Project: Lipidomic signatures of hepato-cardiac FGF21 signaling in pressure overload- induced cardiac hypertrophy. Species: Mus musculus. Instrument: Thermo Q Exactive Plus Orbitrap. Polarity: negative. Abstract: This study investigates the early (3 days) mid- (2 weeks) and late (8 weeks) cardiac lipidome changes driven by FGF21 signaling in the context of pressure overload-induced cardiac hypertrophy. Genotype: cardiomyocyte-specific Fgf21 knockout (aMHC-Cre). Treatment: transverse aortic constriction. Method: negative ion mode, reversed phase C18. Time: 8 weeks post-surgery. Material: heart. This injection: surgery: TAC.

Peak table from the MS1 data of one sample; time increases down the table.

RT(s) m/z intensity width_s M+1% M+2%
540 176.8580 1.1e5 5 - -
541 917.4735 1.1e5 13 - -
541 895.6180 9.8e4 13 - -
541 474.2863 9.1e4 13 - -
541 265.0105 6.3e4 60 - -
542 178.8552 8.6e4 13 - -
542 363.0292 8.0e4 7 - -
542 621.0380 5.9e4 29 - -
542 569.0243 5.8e4 31 - -
542 834.5280 1.9e5 13 56 23
542 381.0198 6.9e4 26 - -
542 283.2644 6.8e4 6 - -
542 367.0038 6.0e4 11 - -
543 182.8605 2.8e5 12 - -
543 206.8783 6.7e4 31 - -
544 938.4218 3.4e5 8 52 63
544 174.8598 3.4e5 14 - -
544 746.6156 2.3e5 12 - -
544 179.8590 2.2e5 12 - -
544 882.4607 1.9e5 7 60 -
544 864.4708 1.4e5 7 51 -
544 726.6457 1.3e5 12 - -
544 211.8492 1.2e5 15 - -
544 208.8483 9.1e4 9 - -
544 349.0133 8.0e4 17 - -
544 181.8561 7.9e4 13 - -
544 447.0276 7.3e4 63 - -
544 645.0369 6.5e4 4 - -
544 231.0046 6.2e4 33 - -
544 563.0161 6.2e4 14 - -
545 178.8577 3.8e5 14 - -
545 762.5457 3.7e5 10 49 14
545 177.8588 3.7e5 13 - -
545 914.4712 2.6e5 14 - -
545 209.8490 1.9e5 14 - -
545 182.8555 1.6e5 14 - -
545 214.8507 1.1e5 13 - -
545 184.8576 7.7e4 12 - -
545 623.0537 6.1e4 23 - -
545 481.3327 6.1e4 15 - -
546 210.8478 2.0e5 12 - -
546 815.6289 1.5e5 13 - -
546 180.8549 1.3e5 14 - -
546 730.6194 1.1e5 16 - -
546 179.8560 1.0e5 13 - -
546 709.0321 6.2e4 15 - -
546 595.0231 5.8e4 9 - -
547 206.8499 1.7e5 12 - -
547 801.5652 1.2e5 11 53 -
547 212.8449 8.3e4 13 - -
547 399.0105 6.4e4 19 - -
548 212.8486 3.3e5 13 - -
548 208.8484 8.5e4 8 - -
548 211.8462 8.4e4 10 - -
548 176.8583 2.2e5 10 - -
548 892.4814 1.7e5 10 79 -
548 214.8457 9.8e4 15 - -
548 675.0470 6.5e4 45 - -
548 748.5295 5.8e4 8 - -
549 709.6475 5.9e4 19 - -
550 579.0278 8.1e4 59 - -
550 940.4861 6.9e4 9 - -
550 203.8773 6.6e4 18 - -
550 245.0037 6.3e4 8 - -
550 333.0184 6.1e4 27 - -
550 513.0191 5.9e4 20 - -
550 816.6331 7.2e4 11 - -
550 557.0254 6.0e4 36 - -
550 515.0151 5.9e4 25 - -
551 941.4850 1.5e5 9 62 -
552 584.5266 1.5e5 7 33 -
552 307.0022 6.1e4 16 - -
552 241.8251 5.9e4 16 - -
552 302.8653 5.8e4 23 - -
553 334.8556 2.5e5 18 - -
554 820.5866 2.8e5 9 54 13
554 332.8559 1.2e5 24 - -
554 243.9529 7.3e4 16 - -
554 301.8664 6.6e4 16 - -
554 363.0093 6.6e4 51 - -
554 453.0182 5.8e4 21 - -
555 248.8257 2.8e5 19 - -
555 242.8233 2.7e5 21 - -
555 335.8567 1.7e5 15 - -
555 818.5720 1.4e5 9 38 -
555 220.9837 6.6e4 146 - -
555 841.6180 5.9e4 15 - -
556 330.8576 2.1e5 22 - -
556 209.0034 6.0e4 17 - -
557 338.8580 1.5e5 19 - -
557 212.9102 1.1e5 15 - -
557 216.8532 1.1e5 14 - -
557 218.8773 1.1e5 25 - -
557 202.8564 7.5e4 14 - -
557 198.9034 2.3e5 9 - -
557 770.5720 7.4e4 11 - -
557 171.8842 7.2e4 10 - -
557 308.9980 6.0e4 53 - -
558 198.8635 1.5e5 15 - -
558 840.6131 7.4e4 9 - -
